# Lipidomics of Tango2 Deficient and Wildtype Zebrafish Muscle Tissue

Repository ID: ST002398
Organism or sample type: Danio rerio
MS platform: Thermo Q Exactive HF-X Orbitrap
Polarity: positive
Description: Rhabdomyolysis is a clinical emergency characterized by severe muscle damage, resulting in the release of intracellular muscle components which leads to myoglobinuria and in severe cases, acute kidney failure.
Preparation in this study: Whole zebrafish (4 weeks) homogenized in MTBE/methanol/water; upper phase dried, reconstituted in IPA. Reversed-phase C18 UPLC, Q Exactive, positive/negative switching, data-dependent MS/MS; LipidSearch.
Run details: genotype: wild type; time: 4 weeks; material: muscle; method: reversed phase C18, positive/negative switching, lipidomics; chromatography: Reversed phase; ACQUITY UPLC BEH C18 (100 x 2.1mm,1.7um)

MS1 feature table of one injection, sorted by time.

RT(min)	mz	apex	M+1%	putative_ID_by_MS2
14.72	565.5194	2.8e8	36
14.72	869.7601	2.0e8	-
14.72	563.5039	1.6e8	42
14.72	843.7446	1.5e8	77
14.72	865.7258	7.6e7	68
14.72	559.4723	6.6e7	46	C36H63O4+
14.72	537.4884	5.9e7	43	C34H65O4+
14.75	924.8016	7.8e8	66	TG 56:6, C59H102O6 [M+NH4]+
14.75	951.8141	2.2e8	53
14.75	936.8020	2.2e8	67	TG 57:7, C60H102O6 [M+NH4]+
14.75	561.4881	1.7e8	41	C36H65O4+
14.75	589.5191	1.6e8	37
14.77	912.8019	4.8e8	62	TG 55:5, C58H102O6 [M+NH4]+
14.77	891.7412	9.1e7	70
14.79	613.5193	7.2e7	44	C38H70NaO4+
14.83	853.7262	6.3e7	-	C53H98O6 [M+Na]+
14.86	549.4881	6.3e8	39	C35H65O4+
14.86	829.7990	4.2e8	59
14.86	570.5477	2.8e8	37
14.86	523.4725	1.7e8	36	C33H63O4+
14.88	822.7551	5.7e8	57	TG 48:1, C51H96O6 [M+NH4]+
14.90	874.7866	5.1e9	62
14.90	848.7709	2.0e9	60	TG 50:2, C53H98O6 [M+NH4]+
14.90	601.5194	1.6e9	43	C39H69O4+
14.90	577.5193	8.9e8	41
14.90	879.7419	1.2e8	55
14.90	796.7397	7.5e7	52	TG 46:0, C49H94O6 [M+NH4]+
14.92	575.5037	1.4e9	41	C37H67O4+
14.92	551.5039	3.2e8	41	C35H67O4+
14.95	926.8174	9.1e8	66	C59H108NO6+
14.95	627.5349	2.1e8	44
14.95	909.7902	6.8e7	-
14.97	900.8022	4.6e9	64
14.97	883.7753	3.3e8	70	C57H102O6 [M+H]+
14.97	905.7575	1.4e8	68
14.97	631.5665	8.3e7	-	C41H75O4+
14.97	976.8344	8.1e7	69	C63H110NO6+
14.99	599.5038	6.0e8	44
14.99	605.5506	5.4e8	46	C39H73O4+
15.01	950.8182	3.7e8	68
15.01	573.4881	3.6e8	44
15.01	579.5349	3.2e8	39	C37H71O4+
15.01	857.7598	1.5e8	-
15.06	862.7866	1.5e9	60	TG 51:2, C54H100O6 [M+NH4]+
15.06	589.5194	5.0e8	43	C38H69O4+
15.08	836.7709	6.9e8	59	TG 49:1, C52H98O6 [M+NH4]+
15.08	563.5038	4.9e8	39	C36H67O4+
15.08	953.8254	3.7e8	62
15.08	537.4881	1.7e8	38	C34H65O4+
15.08	867.7414	6.7e7	82
15.10	888.8023	1.9e9	61	TG 53:3, C56H102O6 [M+NH4]+
15.10	591.5350	2.5e8	42
15.10	565.5196	1.5e8	43
15.10	587.5038	1.4e8	40	C38H67O4+
15.10	810.7551	1.2e8	55
15.10	593.5507	1.0e8	42
15.10	978.8491	9.6e7	69	TG 60:7, C63H108O6 [M+NH4]+
15.10	893.7573	9.6e7	83	C56H102NaO6+
15.10	929.8076	7.9e7	31
15.10	871.7744	6.9e7	-
15.12	952.8328	3.7e8	-	TG 58:6, C61H106O6 [M+NH4]+
15.12	938.8182	1.1e8	67	C60H104O6 [M+NH4]+
15.15	914.8181	5.2e8	63	TG 55:4, C58H104O6 [M+NH4]+
15.15	615.5350	8.3e7	44
15.15	617.5506	6.4e7	46
15.17	940.8333	1.1e8	67
15.21	907.7726	1.4e8	64
15.24	902.8178	3.2e9	63	TG 54:3, C57H104O6 [M+NH4]+
15.24	603.5350	2.5e9	43	C39H71O4+
15.24	881.7574	1.6e8	62
15.24	859.7753	6.3e7	-
15.26	876.8023	4.9e9	62	TG 52:2, C55H102O6 [M+NH4]+
15.26	577.5193	3.3e9	40	C37H69O4+
15.28	850.7866	2.9e9	59
15.28	551.5038	1.0e9	39
15.28	855.7424	9.4e7	68
15.28	885.7908	7.6e7	-	C57H105O6+
15.30	824.7708	5.6e8	57
15.37	928.8333	7.9e8	66	TG 56:4, C59H106O6 [M+NH4]+
15.37	591.5350	7.8e8	43	C38H71O4+
15.37	629.5507	1.3e8	50
15.37	633.5819	1.1e8	45
15.37	1004.8646	7.1e7	75
15.37	655.5665	5.6e7	51
15.39	864.8023	1.5e9	59	TG 51:1, C54H102O6 [M+NH4]+
15.39	565.5194	5.3e8	40	C36H69O4+
15.39	838.7865	4.4e8	58	TG 49:0, C52H100O6 [M+NH4]+
15.39	978.8497	1.3e8	74
15.39	607.5661	1.3e8	41	C39H75O4+
15.39	563.5038	1.0e8	-	C36H67O4+
15.39	719.6340	8.9e7	51
15.39	870.7585	6.7e7	41
15.41	954.8489	3.1e8	70	TG 58:5, C61H108O6 [M+NH4]+
15.44	890.8179	1.4e9	62	TG 53:2, C56H104O6 [M+NH4]+
15.44	589.5195	1.2e8	41	C38H69O4+
15.44	896.7738	9.0e7	-
15.44	895.7727	8.8e7	-
15.44	593.5461	8.7e7	-
15.46	869.7576	8.5e7	-
15.48	980.8641	1.3e8	70	C63H114NO6+
15.50	916.8336	4.3e8	65	TG 55:3, C58H106O6 [M+NH4]+
15.52	617.5507	1.4e8	45	C40H73O4+
15.57	369.3518	2.8e8	29	C27H45+
15.57	942.8493	2.1e8	68	TG 57:4, C60H108O6 [M+NH4]+
15.61	930.8490	6.7e8	64
15.61	631.5663	3.8e8	46
15.64	904.8335	2.8e9	64	TG 54:2, C57H106O6 [M+NH4]+
15.64	909.7885	1.9e8	65
15.66	605.5503	1.5e9	43	C39H74O5 [M+H-H2O]+
15.68	878.8177	2.4e9	62	TG 52:1, C55H104O6 [M+NH4]+
15.68	883.7728	1.5e8	67
15.70	579.5347	1.0e9	41
15.70	852.8019	7.7e8	59
15.70	633.5807	1.1e8	44
15.72	982.8801	1.7e8	71	TG 60:5, C63H112O6 [M+NH4]+
15.77	956.8650	6.7e8	67	TG 58:4, C61H110O6 [M+NH4]+
15.77	661.6133	9.9e7	49
15.79	892.8336	5.1e8	61	TG 53:1, C56H106O6 [M+NH4]+
15.79	593.5507	1.9e8	41
15.79	591.5351	1.6e8	41	C38H71O4+
15.79	657.5820	1.4e8	44
15.79	1006.8806	9.7e7	72	C65H116NO6+
15.79	635.5977	7.9e7	44
15.79	573.4880	7.1e7	-
15.81	866.8179	2.9e8	61
15.81	565.5195	1.3e8	36	C36H69O4+
15.86	918.8493	2.8e8	67	TG 55:2, C58H108O6 [M+NH4]+
15.86	619.5664	1.0e8	44	C40H75O4+
15.90	944.8650	2.1e8	66	TG 57:3, C60H110O6 [M+NH4]+
15.97	970.8808	9.7e7	72	TG 59:4, C62H112O6 [M+NH4]+
16.04	659.5978	1.3e8	49	C43H79O4+
16.06	932.8651	7.1e8	64	TG 56:2, C59H110O6 [M+NH4]+
16.08	906.8493	8.2e8	64	TG 54:1, C57H108O6 [M+NH4]+
16.08	958.8808	3.9e8	70	TG 58:3, C61H112O6 [M+NH4]+
16.08	605.5507	3.0e8	42
16.08	633.5821	2.4e8	47	C41H77O4+
16.08	661.6127	7.9e7	46
16.11	607.5661	2.3e8	41
16.11	911.8043	7.8e7	64	C57H108NaO6+
16.13	579.5350	1.7e8	40
16.15	880.8335	3.2e8	60	TG 52:0, C55H106O6 [M+NH4]+
16.15	635.5956	5.9e7	48
16.17	1191.1215	8.9e7	80
16.17	889.8231	6.8e7	-
16.19	984.8962	1.8e8	71	TG 60:4, C63H114O6 [M+NH4]+
16.24	894.8493	6.5e7	-	TG 53:0, C56H108O6 [M+NH4]+
16.28	946.8808	1.5e8	65	TG 57:2, C60H112O6 [M+NH4]+
16.31	647.5979	6.7e7	44	C42H79O4+
16.33	920.8650	1.7e8	63	TG 55:1, C58H110O6 [M+NH4]+
16.33	972.8966	7.0e7	70	TG 59:3, C62H114O6 [M+NH4]+
16.48	987.9156	6.5e7	-
16.51	960.8966	3.0e8	67	TG 58:2, C61H114O6 [M+NH4]+
16.53	661.6135	1.6e8	46
16.55	934.8809	3.8e8	64
16.55	986.9122	9.5e7	-	TG 60:3, C63H116O6 [M+NH4]+
16.57	635.5978	1.0e8	45
16.60	908.8651	1.4e8	62	TG 54:0, C57H110O6 [M+NH4]+
16.80	948.8967	7.4e7	65	TG 57:1, C60H114O6 [M+NH4]+
16.98	988.9280	5.7e7	71	TG 60:2, C63H118O6 [M+NH4]+
17.05	962.9122	9.2e7	71	TG 58:1, C61H116O6 [M+NH4]+
